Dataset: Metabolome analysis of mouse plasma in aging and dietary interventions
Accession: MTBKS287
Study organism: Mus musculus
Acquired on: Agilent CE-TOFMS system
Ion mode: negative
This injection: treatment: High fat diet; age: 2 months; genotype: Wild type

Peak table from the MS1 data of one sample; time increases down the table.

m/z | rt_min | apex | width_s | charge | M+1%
118.805 | 1.22 | 1.6e3 | 8 | - | -
94.991 | 1.22 | 1.5e3 | 11 | - | -
60.148 | 1.23 | 7.3e3 | 5 | - | -
60.184 | 1.23 | 7.0e3 | 33 | - | -
60.894 | 1.23 | 2.6e3 | 7 | - | -
61.386 | 1.23 | 1.8e3 | 6 | - | -
58.642 | 1.24 | 3.9e3 | 5 | - | -
92.336 | 1.24 | 3.2e3 | 9 | - | -
120.817 | 1.24 | 2.8e3 | 7 | - | -
60.953 | 1.24 | 2.6e3 | 9 | - | -
60.545 | 1.25 | 3.7e3 | 7 | - | -
61.838 | 1.25 | 1.5e3 | 11 | - | -
72.995 | 1.26 | 1.5e3 | 58 | - | -
59.859 | 1.27 | 8.5e3 | 6 | - | -
121.496 | 1.27 | 1.8e3 | 6 | - | -
122.041 | 1.28 | 2.5e3 | 5 | - | -
77.023 | 1.28 | 1.9e3 | 17 | - | -
61.746 | 1.28 | 1.5e3 | 5 | - | -
60.233 | 1.29 | 6.1e3 | 5 | - | -
60.763 | 1.29 | 3.0e3 | 3 | - | -
120.172 | 1.30 | 7.3e3 | 51 | - | -
58.971 | 1.30 | 4.5e3 | 7 | - | -
92.553 | 1.30 | 1.9e3 | 5 | - | -
118.622 | 1.30 | 1.8e3 | 4 | - | -
119.924 | 1.32 | 7.2e3 | 8 | - | -
92.514 | 1.32 | 2.1e3 | 10 | - | -
118.261 | 1.32 | 2.0e3 | 7 | - | -
89.028 | 1.32 | 1.4e3 | 5 | - | -
124.039 | 1.34 | 3.3e3 | 5 | - | -
60.854 | 1.34 | 2.7e3 | 6 | - | -
61.664 | 1.34 | 1.6e3 | 4 | - | -
92.162 | 1.35 | 6.0e3 | 7 | - | -
58.704 | 1.35 | 4.2e3 | 3 | - | -
124.036 | 1.35 | 3.7e3 | 37 | - | -
118.236 | 1.35 | 1.9e3 | 4 | - | -
106.025 | 1.37 | 2.4e3 | 23 | - | -
121.573 | 1.37 | 1.7e3 | 10 | - | -
60.495 | 1.38 | 4.4e3 | 4 | - | -
62.066 | 1.38 | 1.4e3 | 6 | - | -
92.532 | 1.39 | 2.0e3 | 6 | - | -
